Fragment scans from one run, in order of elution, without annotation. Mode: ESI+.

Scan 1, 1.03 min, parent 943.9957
mz,intensity
944.000,100
728.746,25
362.992,15
579.400,15
535.928,14
762.803,14
498.015,13
257.127,13
574.023,12
689.010,12
922.987,11
586.994,11
594.107,10
662.567,10
288.086,10
893.202,10
876.870,10
793.915,9
267.080,8
271.111,8
725.976,8
628.879,7
683.109,6
607.159,6
922.009,5
783.564,5

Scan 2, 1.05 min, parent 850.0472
mz,intensity
807.998,100
808.995,20
694.029,17
690.946,17
392.072,15
381.106,15
481.006,14
495.142,13
287.046,12
456.518,12
640.852,12
611.343,12
356.048,12
686.993,11
510.038,10
747.937,10
614.843,10
652.193,10
462.093,9
669.959,9
810.001,9
648.811,9
636.079,9
604.016,9
821.874,9
621.017,8
650.066,8
740.966,8

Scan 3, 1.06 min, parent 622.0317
mz,intensity
622.028,100
540.009,16
486.867,14
399.415,14
558.025,12
475.240,11
446.116,10
445.067,9
395.915,9
317.977,8
486.145,8
530.778,8
364.105,8
455.980,8
377.853,7
430.085,7
316.921,7
256.055,7
294.910,6
475.980,6
590.638,6
363.909,6
215.040,6
499.180,6
408.226,6
311.947,5
247.130,5
398.979,4

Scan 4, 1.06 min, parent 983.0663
mz,intensity
922.016,100
923.027,20
604.272,12
274.041,12
722.145,11
385.122,11
699.574,10
670.463,10
672.482,10
723.090,10
862.884,10
758.880,9
431.141,9
496.922,9
760.037,8
604.060,8
762.778,8
698.873,8
371.108,8
774.977,8
670.862,7
801.890,7
329.073,7
339.063,7
264.086,7
635.599,6
198.855,6
661.424,6

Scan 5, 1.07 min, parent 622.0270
mz,intensity
622.033,100
540.011,21
477.998,16
416.978,14
403.497,13
391.990,11
466.851,10
361.063,10
399.009,10
260.053,10
393.964,9
351.963,9
541.016,9
403.874,8
327.047,8
336.068,8
373.983,8
331.949,8
464.983,8
476.916,7
473.794,6
542.024,6
558.026,5

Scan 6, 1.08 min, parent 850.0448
mz,intensity
808.002,100
809.013,38
809.999,14
735.011,13
600.403,13
661.926,13
315.010,12
415.052,12
625.335,11
666.912,11
621.064,11
239.095,10
810.118,10
321.127,10
515.587,9
665.202,9
670.948,9
514.766,9
552.032,8
653.329,8
680.914,8
713.133,8
623.931,7
605.043,7
553.003,6
707.867,6
662.144,6
808.198,4

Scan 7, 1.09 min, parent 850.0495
mz,intensity
808.002,100
809.006,15
730.557,11
437.934,9
810.030,8
263.091,8
476.993,8
422.904,7
235.059,6
600.855,6
367.029,6
600.429,6
587.928,6
363.088,6
808.189,5
680.072,5
695.899,5
494.984,5
743.863,5
446.061,5
685.478,5
752.179,5
676.007,5
675.973,5
639.934,5
389.085,4
445.212,4
541.897,4

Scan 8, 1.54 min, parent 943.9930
mz,intensity
943.999,100
617.642,14
400.418,12
424.975,11
649.144,9
608.564,9
377.122,9
481.066,9
183.064,8
325.139,8
717.000,8
607.891,8
480.469,7
239.090,7
607.244,7
717.084,7
572.992,7
902.027,6
335.997,6
899.068,6
766.939,6
792.512,6
314.130,6
701.141,6
764.960,6
806.953,6
749.014,6
749.560,6

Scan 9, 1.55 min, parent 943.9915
mz,intensity
943.991,100
671.914,13
727.208,13
701.986,13
727.019,13
595.921,12
709.136,11
445.038,11
677.197,10
580.925,9
605.819,9
809.060,9
547.098,9
789.543,9
357.155,9
794.081,8
765.173,8
614.833,8
889.037,8
574.848,7
699.201,7
795.128,7
941.075,7
548.902,7
620.999,6
809.233,6
815.967,6
647.148,6

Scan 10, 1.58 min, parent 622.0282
mz,intensity
622.028,100
558.011,34
540.003,32
439.471,13
320.937,12
367.038,11
399.980,11
507.066,11
477.989,10
544.848,10
478.502,10
412.989,10
475.992,10
349.966,9
559.025,9
502.831,8
297.061,8
440.056,8
477.116,8
618.709,8
549.003,7
476.092,7
576.917,7
603.277,7
273.019,6
409.115,6
325.120,6
430.171,6

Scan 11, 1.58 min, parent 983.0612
mz,intensity
922.016,100
922.994,32
709.239,17
721.456,15
239.062,14
490.280,13
366.115,13
745.935,12
615.931,12
608.812,11
326.131,11
727.545,11
803.863,10
755.934,10
807.772,10
547.091,10
800.471,10
323.115,10
668.626,9
627.999,9
646.553,9
591.924,8
295.148,8
356.092,8
629.032,8
698.666,8
828.874,7
944.001,7

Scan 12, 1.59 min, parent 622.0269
mz,intensity
622.029,100
393.968,14
541.002,13
476.003,9
409.153,8
353.949,8
239.051,6
379.046,6
552.026,6
395.189,6
284.025,6
313.930,6
540.002,6
292.934,6
321.115,5
357.230,5
337.117,5
527.054,5
277.001,5
477.991,5
348.915,5
470.900,5
186.962,4
589.022,4
277.024,4
431.042,4
375.986,4
562.455,4

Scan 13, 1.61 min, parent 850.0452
mz,intensity
808.000,100
809.008,29
751.034,13
808.088,13
735.126,10
743.281,10
566.910,9
643.122,9
378.101,9
451.966,8
542.576,8
685.047,8
593.076,8
674.957,8
550.946,8
611.358,8
568.501,7
654.041,7
553.965,7
780.019,7
492.916,7
656.217,7
613.749,6
668.949,6
754.795,6
809.803,6
720.981,6
523.887,6

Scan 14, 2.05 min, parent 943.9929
mz,intensity
943.987,100
736.817,12
911.175,11
561.049,11
630.604,10
284.154,10
516.872,10
732.455,9
813.061,9
535.171,9
660.962,8
622.812,8
458.166,7
647.421,7
621.834,7
928.799,7
551.119,7
541.911,7
685.054,7
705.092,7
661.012,6
657.960,6
694.530,6
752.174,6
625.051,6
852.185,6
925.276,6
500.047,5

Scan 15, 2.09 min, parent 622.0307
mz,intensity
622.029,100
558.005,16
252.926,15
457.070,15
481.110,15
440.470,13
540.005,12
415.983,12
556.850,11
386.446,11
387.071,11
345.965,11
340.230,10
294.179,10
438.857,9
310.139,9
314.946,9
408.034,9
444.792,9
541.011,9
351.962,8
478.989,8
395.483,8
460.185,7
340.021,7
537.046,7
440.968,7
393.971,7

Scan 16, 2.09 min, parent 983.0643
mz,intensity
922.016,100
923.019,33
709.788,12
798.475,11
197.077,11
246.073,11
784.820,10
692.571,9
838.760,8
833.903,8
770.753,8
341.111,8
865.129,8
769.484,8
745.863,7
831.074,7
744.883,7
923.998,7
650.788,7
750.766,6
703.859,6
894.157,6
780.986,6
902.883,6
709.871,6
656.932,6
636.964,4

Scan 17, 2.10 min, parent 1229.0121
mz,intensity
1228.998,100
698.500,15
943.991,13
1046.169,12
198.053,11
829.873,10
871.573,9
378.297,9
680.713,9
934.932,9
303.122,9
922.976,8
305.234,8
887.287,8
841.854,7
510.148,7
889.715,7
971.879,6
944.420,6
1015.909,6
471.914,6
1052.070,6
951.427,5
875.088,5

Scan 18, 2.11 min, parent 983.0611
mz,intensity
922.011,100
923.041,25
820.859,16
460.164,14
954.520,14
735.059,12
560.021,11
551.888,11
546.862,10
897.228,10
683.980,10
778.018,9
658.204,9
645.803,9
667.396,8
862.922,8
593.008,8
816.141,8
486.833,8
642.983,8
745.038,8
818.183,7
855.979,7
373.117,7
496.110,7
882.074,7
924.014,6
678.955,6

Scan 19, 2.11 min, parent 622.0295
mz,intensity
622.028,100
410.964,12
387.005,10
192.043,9
394.004,9
337.093,9
266.966,9
360.144,9
477.989,8
359.203,8
418.494,8
494.954,8
310.168,8
418.778,7
248.979,7
547.063,7
302.914,6
351.001,6
373.965,6
388.922,6
355.974,6
321.027,6
393.967,5
449.041,5
478.984,5
558.021,5
610.627,5
293.171,5

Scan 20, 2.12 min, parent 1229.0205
mz,intensity
1229.014,100
1096.973,23
174.079,19
497.996,18
892.962,18
325.084,17
884.844,16
923.019,16
1040.670,15
990.379,14
783.091,14
887.799,14
801.923,13
928.147,13
877.854,12
1046.586,12
419.136,11
989.509,11
1009.038,11
1094.826,11
1059.833,10
1185.856,10
959.294,10
991.938,10
949.844,9
944.975,8
1136.109,7
789.642,7

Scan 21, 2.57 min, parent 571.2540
mz,intensity
301.072,100
293.170,30
302.074,15
467.124,14
419.092,12
245.073,12
325.128,12
293.069,12
187.115,12
250.935,11
317.167,11
306.155,11
334.279,11
371.085,11
385.180,11
229.004,10
313.094,10
347.105,10
339.114,9
334.004,9
395.924,9
229.104,9
440.100,9
285.166,9
330.162,8
535.124,8
553.194,8
289.114,8

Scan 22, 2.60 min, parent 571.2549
mz,intensity
301.073,100
293.177,36
295.078,12
302.080,9
303.070,9
328.074,8
297.033,7
333.049,7
419.063,7
297.106,6
299.039,5
296.171,5
447.007,5
443.116,5
195.115,5
442.122,5
295.108,5
465.056,5
291.116,5
366.065,4
376.027,4
368.152,4
329.897,4

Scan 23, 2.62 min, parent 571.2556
mz,intensity
301.074,100
293.168,16
303.067,15
295.077,13
292.192,11
295.158,10
302.071,10
291.157,9
295.112,8
459.157,7
330.038,7
428.980,7
441.086,7
433.180,7
293.095,6
486.263,6
425.132,6
449.074,6
311.058,6
213.140,5
313.079,5
291.118,5
296.184,5
295.186,5
219.065,4
386.094,4
447.062,4

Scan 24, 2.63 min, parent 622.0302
mz,intensity
622.039,100
341.159,21
291.004,16
279.090,15
331.943,15
300.085,14
326.134,13
343.169,13
323.142,13
330.660,13
297.165,12
427.038,12
223.095,12
402.108,11
300.170,11
376.123,11
370.900,11
279.140,10
356.069,10
339.112,10
343.063,10
192.038,9
476.012,9
342.072,9
329.076,9
345.201,8
487.042,8
342.204,8

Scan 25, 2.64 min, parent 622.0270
mz,intensity
622.025,100
341.193,20
341.157,18
558.007,17
540.018,14
293.009,14
501.597,14
247.124,13
343.207,13
349.966,12
365.155,11
409.130,11
297.025,11
315.035,10
235.117,10
195.155,10
324.992,10
217.097,10
260.005,9
257.096,9
284.074,9
342.081,9
347.181,9
339.069,9
519.961,9
307.077,8
461.191,8
365.197,8

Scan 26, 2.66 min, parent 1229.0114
mz,intensity
1229.016,100
834.911,25
1013.039,23
241.139,19
785.478,19
381.189,16
1211.076,15
1124.584,15
593.106,15
477.172,14
767.288,14
705.268,13
327.180,12
442.130,12
341.150,11
1133.247,11
454.152,11
745.217,11
874.035,11
917.332,10
804.144,10
372.238,10
850.093,10
307.114,10
435.162,10
805.303,9
923.083,9
1077.039,9

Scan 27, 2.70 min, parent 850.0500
mz,intensity
808.003,100
606.902,12
809.984,11
808.998,11
371.170,11
369.058,11
519.663,10
349.090,9
516.967,9
544.035,9
565.224,9
507.099,9
607.223,9
716.300,9
201.035,9
620.630,8
440.187,8
448.911,8
707.021,8
401.063,8
669.085,8
707.057,8
333.096,7
401.104,7
454.119,7
590.077,7
294.946,7
547.154,7

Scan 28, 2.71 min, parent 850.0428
mz,intensity
807.993,100
394.087,15
808.181,14
522.142,14
338.021,14
511.163,13
533.036,13
700.499,13
623.260,12
633.133,12
543.962,12
475.126,12
809.028,12
428.126,11
475.096,11
519.108,11
353.155,10
446.967,10
488.556,10
611.897,10
537.354,10
538.991,10
808.982,10
601.157,10
693.215,10
557.161,9
474.000,9
506.192,9

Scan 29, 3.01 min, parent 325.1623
mz,intensity
306.171,100
307.172,16
262.143,12
291.134,10
278.175,8
181.109,7
207.032,7
323.147,7
227.067,6
185.135,6
215.146,6
259.095,6
268.115,5
191.101,5
291.104,5
207.081,4
243.114,4
259.048,4
296.261,4

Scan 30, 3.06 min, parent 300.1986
mz,intensity
202.106,100
216.124,100
203.107,37
214.075,26
263.017,24
235.135,24
228.127,21
171.062,20
180.070,20
283.158,20
225.156,19
283.087,19
220.101,19
241.149,18
191.028,18
227.029,17
298.318,17
251.084,16
210.052,15
223.062,15
194.124,15
177.088,15
194.050,14
214.152,14
227.108,13
253.139,13
241.065,13
298.104,13

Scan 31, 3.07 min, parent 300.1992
mz,intensity
202.106,100
216.123,64
263.122,19
211.112,17
181.123,16
183.034,15
185.165,15
187.111,15
190.128,15
203.110,15
199.109,15
298.163,14
223.146,14
241.024,14
245.165,14
281.024,14
179.070,13
241.051,13
208.087,13
242.140,13
298.315,13
191.101,12
281.063,11
267.080,11
267.119,11
226.964,11
236.094,11
296.105,11

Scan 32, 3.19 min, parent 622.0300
mz,intensity
622.027,100
347.101,18
303.009,17
376.134,16
324.152,15
247.138,13
251.096,12
366.105,12
478.172,12
540.013,12
252.076,12
329.127,12
339.068,12
345.149,12
413.131,12
312.179,12
295.110,12
377.657,12
288.161,11
389.070,11
339.113,11
422.963,11
493.099,11
301.099,11
325.159,11
537.126,11
486.076,10
183.145,10

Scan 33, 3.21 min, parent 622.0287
mz,intensity
622.025,100
297.170,15
539.986,15
460.219,14
332.070,13
351.208,13
579.045,12
475.995,12
606.232,12
340.955,12
478.018,12
500.216,12
377.131,11
529.010,11
293.195,11
477.989,11
289.108,11
315.191,11
385.148,11
315.152,10
367.139,10
280.119,10
482.235,10
590.187,10
412.048,9
209.096,9
365.097,9
461.153,9

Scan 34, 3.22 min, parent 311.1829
mz,intensity
249.154,100
228.230,57
251.116,54
228.145,49
296.052,47
203.104,45
309.197,45
201.022,40
213.052,37
293.185,36
270.107,31
294.046,30
219.105,30
229.120,29
292.159,27
285.078,27
252.034,26
286.055,24
189.168,23
279.040,20
293.835,19
256.026,16
261.929,16

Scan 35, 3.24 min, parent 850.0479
mz,intensity
808.000,100
810.015,17
344.094,16
590.328,13
342.123,13
452.191,11
547.273,11
494.137,11
349.052,10
493.122,10
500.152,10
409.101,10
558.667,9
477.236,9
262.147,9
445.178,9
570.058,9
319.094,9
193.060,8
525.089,8
637.950,8
559.668,8
643.204,8
325.090,8
593.019,8
423.173,8
681.662,8
378.114,8

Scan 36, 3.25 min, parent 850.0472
mz,intensity
807.995,100
808.999,14
319.007,11
636.592,11
471.112,10
273.120,9
353.155,9
501.263,9
605.987,9
429.147,9
501.924,9
639.164,9
685.563,9
573.093,8
570.234,8
487.098,8
249.086,8
254.131,7
466.111,7
792.033,7
475.139,7
706.155,7
469.162,7
586.151,7
275.159,7
294.108,7
417.082,7
758.135,7

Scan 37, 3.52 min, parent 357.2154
mz,intensity
216.122,100
202.108,48
355.171,23
312.101,19
209.091,16
337.210,14
355.067,14
301.103,14
261.100,13
222.021,13
235.052,13
284.189,12
245.188,12
203.035,12
325.216,12
267.094,12
193.159,12
197.119,12
244.179,11
283.183,11
293.139,11
297.068,11
242.139,11
176.090,11
245.037,11
323.189,11
327.201,11
210.086,11

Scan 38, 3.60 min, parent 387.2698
mz,intensity
205.131,100
206.136,46
257.153,25
178.116,22
205.085,18
201.127,16
281.145,15
179.122,15
262.152,14
271.100,14
187.143,13
287.022,13
238.014,12
241.034,12
337.171,12
285.114,12
202.078,12
269.184,11
307.022,11
230.065,11
236.158,11
271.050,11
273.105,11
249.173,11
277.199,11
229.116,10
217.018,10
254.167,10

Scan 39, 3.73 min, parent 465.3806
mz,intensity
366.273,100
465.382,56
267.208,38
366.306,21
323.166,21
367.271,20
205.093,18
298.095,18
293.036,18
309.155,18
201.112,17
219.141,17
215.104,17
305.136,16
241.130,16
255.060,16
233.150,16
318.175,16
260.127,16
391.231,15
411.161,15
248.133,15
357.021,15
400.213,15
377.663,14
262.146,14
324.207,14
267.084,14

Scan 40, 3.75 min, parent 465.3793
mz,intensity
465.383,100
366.275,76
267.207,32
366.309,28
367.276,25
225.132,24
335.003,23
463.220,22
348.146,20
433.102,20
351.148,20
234.074,19
214.089,19
199.113,19
303.125,19
463.195,18
210.986,17
345.094,16
187.113,16
245.187,16
413.155,16
288.198,15
311.241,15
327.236,15
339.115,15
447.237,14
223.101,14
435.258,14

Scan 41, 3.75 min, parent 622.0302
mz,intensity
622.028,100
540.007,22
417.092,14
401.120,14
351.954,13
209.080,13
227.147,12
605.342,12
233.085,12
255.141,12
277.115,12
323.109,11
267.121,10
537.201,10
287.092,9
211.093,9
494.969,9
591.231,9
481.668,9
347.216,9
363.089,9
511.162,9
513.175,9
491.129,8
587.344,8
396.130,8
269.081,8
285.110,8

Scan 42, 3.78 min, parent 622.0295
mz,intensity
622.031,100
619.312,23
522.138,22
464.992,19
333.179,18
297.111,18
536.234,17
395.197,15
425.124,15
288.111,15
604.336,15
369.093,15
278.076,15
579.308,15
239.170,14
551.213,14
405.101,14
345.051,14
535.156,13
545.131,13
389.227,13
515.129,13
358.079,13
363.223,13
530.333,13
571.077,13
279.151,12
283.164,12

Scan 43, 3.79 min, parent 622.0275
mz,intensity
622.026,100
540.003,15
311.187,13
366.650,13
267.168,13
541.154,12
406.124,11
284.109,11
393.069,11
271.168,11
531.167,10
259.094,10
432.158,10
438.232,10
219.028,10
377.243,10
270.080,9
197.072,9
406.088,9
266.056,9
429.685,9
283.179,9
287.163,9
417.119,9
415.132,9
522.169,9
275.122,8
509.102,8

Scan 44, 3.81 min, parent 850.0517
mz,intensity
807.999,100
809.010,44
589.171,21
550.066,21
637.193,17
530.298,16
443.217,16
508.171,16
728.182,16
389.167,15
357.133,15
315.160,15
492.007,15
393.141,14
425.239,14
482.224,14
670.242,14
740.299,14
483.280,14
333.218,14
661.388,14
807.619,14
464.428,13
606.169,13
848.346,13
499.239,13
540.067,13
467.120,13

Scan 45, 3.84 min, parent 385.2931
mz,intensity
385.292,100
285.186,17
272.065,13
247.134,13
331.162,13
193.119,12
327.008,12
383.259,12
277.188,12
260.177,12
303.105,12
175.140,11
179.120,11
241.196,11
253.117,11
383.236,11
191.111,10
236.056,10
237.162,10
195.100,10
211.148,10
265.200,10
369.286,10
207.112,9
243.139,9
305.188,9
323.199,9
199.147,9

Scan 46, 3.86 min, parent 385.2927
mz,intensity
385.293,100
261.145,14
245.151,12
218.112,12
177.134,11
305.185,10
257.115,10
319.137,10
247.133,10
365.092,10
255.187,10
224.080,9
303.189,9
213.160,9
223.159,9
299.115,9
288.169,8
281.986,8
223.142,8
313.030,8
342.170,8
281.123,8
204.113,7
228.133,7
383.242,7
312.928,7
205.120,7
253.174,7

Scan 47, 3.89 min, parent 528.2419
mz,intensity
528.245,100
398.163,23
222.089,17
193.120,17
321.162,16
447.162,15
228.133,14
279.135,14
361.207,13
344.227,13
185.131,12
337.201,12
513.269,12
280.123,12
429.161,12
449.151,12
209.129,12
298.107,11
319.149,11
411.246,11
512.272,11
280.063,11
327.047,11
401.121,10
465.290,10
356.245,10
412.263,10
357.242,10

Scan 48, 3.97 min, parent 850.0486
mz,intensity
808.007,100
809.016,39
477.713,14
361.209,13
518.624,13
619.703,13
651.021,13
474.221,13
689.169,13
615.663,13
664.663,12
575.979,12
491.334,12
466.202,12
518.193,11
563.301,11
425.272,11
465.209,11
505.713,11
349.106,11
603.222,10
671.277,10
397.187,10
217.152,10
557.130,10
829.073,10
447.167,10
673.200,10

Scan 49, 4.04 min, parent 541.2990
mz,intensity
541.294,100
257.121,22
195.105,20
333.220,19
325.162,18
497.243,18
272.223,17
301.139,16
539.206,16
539.270,16
487.318,15
184.120,15
364.142,15
485.338,15
221.159,14
341.100,14
437.134,14
327.152,13
395.279,13
259.129,13
538.229,13
279.172,13
500.166,13
187.086,13
188.115,13
268.126,12
443.228,12
308.150,12

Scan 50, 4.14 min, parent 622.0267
mz,intensity
622.028,100
472.760,22
540.022,20
250.198,19
189.165,19
531.050,16
317.213,15
423.242,15
529.149,15
350.218,15
214.131,15
452.104,14
283.073,14
416.090,14
603.117,14
193.052,14
558.261,14
558.014,13
510.223,12
387.268,12
331.099,12
441.174,12
573.113,12
440.247,12
463.569,12
385.062,12
287.048,11
215.105,11

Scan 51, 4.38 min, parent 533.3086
mz,intensity
287.055,100
531.287,76
405.273,54
261.152,43
395.227,40
187.160,39
415.248,39
212.125,38
315.157,38
277.163,38
208.147,36
301.153,36
463.279,36
454.142,36
175.086,36
457.293,36
369.220,35
517.314,35
237.120,35
380.086,35
389.233,35
441.294,35
451.258,35
278.204,35
289.062,35
487.057,34
433.237,33
233.151,32

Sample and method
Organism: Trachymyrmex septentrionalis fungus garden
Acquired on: maXis
Material: fungus garden
Method: C18 reversed phase, ESI, maXis Q-TOF
Extract: dichloromethane/methanol
Data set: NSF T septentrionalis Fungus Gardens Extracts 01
